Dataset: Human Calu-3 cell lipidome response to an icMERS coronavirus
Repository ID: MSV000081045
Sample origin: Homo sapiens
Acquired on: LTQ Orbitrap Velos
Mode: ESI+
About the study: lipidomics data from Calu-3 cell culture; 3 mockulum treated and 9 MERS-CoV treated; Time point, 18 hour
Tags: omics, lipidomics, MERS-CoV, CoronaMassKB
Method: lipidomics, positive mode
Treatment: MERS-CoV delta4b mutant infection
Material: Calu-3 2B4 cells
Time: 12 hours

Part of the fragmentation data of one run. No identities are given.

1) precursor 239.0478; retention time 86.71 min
strong (>30%): 116.968 138.000 162.001 179.027 180.995 196.039 197.041
medium (5-30%): 117.971 138.984 156.011 180.011 182.154 195.036 196.170

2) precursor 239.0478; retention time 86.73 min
strong (>30%): 178.980 197.076 221.172
medium (5-30%): 132.997 182.177 193.162 195.088 196.085 222.185
weak (<5%): 89.053 151.092 180.058 181.103 203.202

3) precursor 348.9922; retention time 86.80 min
strong (>30%): 97.921 104.992 114.851 170.152 184.985 220.132 275.200 288.981 331.267

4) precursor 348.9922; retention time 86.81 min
strong (>30%): 331.241
medium (5-30%): 123.029 187.133 194.977 211.178 221.210 267.033 285.198 289.168 290.925 303.293 313.313 332.285 346.335

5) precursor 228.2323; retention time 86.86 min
strong (>30%): 128.139 168.004 210.140 211.150
medium (5-30%): 88.067 102.000 112.139 113.122 114.105 169.025 171.102 186.212 187.096 192.121

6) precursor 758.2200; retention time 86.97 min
strong (>30%): 149.045 184.073 281.051 299.062 341.017
medium (5-30%): 147.065 221.085 225.044 326.967 344.977 355.069 359.029 415.036 429.089

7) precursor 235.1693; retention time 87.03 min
strong (>30%): 192.973 217.164
medium (5-30%): 165.148 175.020 177.093 179.193 189.187 194.226 218.203
weak (<5%): 137.136 161.064 175.895 199.199 207.127

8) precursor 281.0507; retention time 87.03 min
strong (>30%): 281.051
weak (<5%): 102.062 114.906 145.002 179.030 201.931 215.245 246.230 256.781 263.179 263.234 264.240 265.019

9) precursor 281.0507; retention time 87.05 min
strong (>30%): 263.190 264.218
medium (5-30%): 123.137 179.048 193.162 218.851 220.168 221.144 223.206 225.250 235.185 239.212 245.252 246.263

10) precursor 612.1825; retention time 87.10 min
strong (>30%): 221.084 355.070 356.071 357.068
medium (5-30%): 149.045 223.081 239.095 281.051 283.048 285.010 287.007 299.062 402.982 417.035

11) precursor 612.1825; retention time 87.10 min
strong (>30%): 355.078 356.075 357.063
medium (5-30%): 373.121 579.149 595.091
weak (<5%): 221.007 223.034 281.010 283.025 371.144 372.205

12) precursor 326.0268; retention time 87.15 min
strong (>30%): 265.958 266.968 308.300
medium (5-30%): 241.191 252.149 265.114 268.193 282.075 291.313 309.218 318.263
weak (<5%): 250.957 284.091 289.344

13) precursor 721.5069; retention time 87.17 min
strong (>30%): 184.014 639.296 661.442 703.662
medium (5-30%): 535.587 597.741 636.298 637.300 645.587 647.713 662.140 663.490 704.492 705.750

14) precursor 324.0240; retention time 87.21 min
strong (>30%): 263.999 264.981 306.308 307.292
medium (5-30%): 123.131 179.966 181.129 193.087 239.087 266.036 278.231 281.938 288.331 305.198

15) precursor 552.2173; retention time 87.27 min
strong (>30%): 535.066
medium (5-30%): 221.027 223.057 295.141 296.286 297.199 369.205 371.016 445.070 470.406 492.348 496.405 533.586
weak (<5%): 444.119

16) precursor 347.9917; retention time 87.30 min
strong (>30%): 96.077 124.071 255.196 287.981 291.330

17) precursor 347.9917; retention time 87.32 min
strong (>30%): 263.115 288.243 304.254 320.295 330.337 331.291
medium (5-30%): 123.089 242.185 260.255 262.121 272.296 290.202 301.905 339.882

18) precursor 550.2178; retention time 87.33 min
strong (>30%): 149.045 221.084 225.043
medium (5-30%): 147.065 207.032 239.095 281.051 295.103 299.062 355.070 369.121
weak (<5%): 167.056 270.243 313.115

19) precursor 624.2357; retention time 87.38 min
strong (>30%): 149.045 221.084 225.043 239.095 281.051 295.103
medium (5-30%): 147.065 207.032 299.062 355.070 369.121
weak (<5%): 167.055 209.012 341.017

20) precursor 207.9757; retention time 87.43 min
strong (>30%): 207.976
weak (<5%): 98.095 148.075 148.113 151.123 166.087 166.123 180.174 190.122 190.159

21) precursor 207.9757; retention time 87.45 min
strong (>30%): 116.120 166.156 167.022 190.201 191.108
medium (5-30%): 111.018 124.037 138.147 149.072 151.114 154.147 163.150 164.111 165.161

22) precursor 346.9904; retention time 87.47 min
strong (>30%): 186.927 287.072 329.269
medium (5-30%): 123.081 151.089 177.132 245.132 259.162 264.845 273.181 283.145 289.120 303.134 305.042

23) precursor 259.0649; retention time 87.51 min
strong (>30%): 156.993 175.194 216.972 241.186 242.224
medium (5-30%): 156.191 174.031 177.047 199.145 201.169 213.205 215.143 217.874 224.201

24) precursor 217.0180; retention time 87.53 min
strong (>30%): 155.082 157.042 173.055 199.101
medium (5-30%): 110.998 115.026 130.016 157.945 159.004 161.180 175.043 182.007 189.157
weak (<5%): 135.029

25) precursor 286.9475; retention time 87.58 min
strong (>30%): 104.992 177.068
weak (<5%): 90.870 98.984 144.035 186.187 204.956 205.046 213.110 223.195

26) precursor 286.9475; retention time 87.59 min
strong (>30%): 104.981 269.256
medium (5-30%): 177.026 204.945 213.037 222.957 227.045 231.157 241.250 244.168 245.061 270.123
weak (<5%): 151.047 201.183

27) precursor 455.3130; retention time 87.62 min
strong (>30%): 373.021 395.251 437.358 438.352
medium (5-30%): 211.058 295.131 315.234 367.270 370.146 371.104 381.175 396.215 397.375 446.657

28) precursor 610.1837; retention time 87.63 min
strong (>30%): 221.084 355.070
medium (5-30%): 149.045 239.095 266.999 281.051 285.010 299.062 400.985 415.037
weak (<5%): 147.066 326.966 344.977 418.995

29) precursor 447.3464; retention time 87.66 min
strong (>30%): 140.997 289.025 307.139
medium (5-30%): 85.005 99.005 148.904 429.387 431.033
weak (<5%): 83.053 430.189

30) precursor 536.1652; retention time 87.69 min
strong (>30%): 149.045 281.051 299.062 415.037
medium (5-30%): 147.066 167.056 221.084 223.064 326.966 341.018 344.977 359.029
weak (<5%): 225.043 239.095
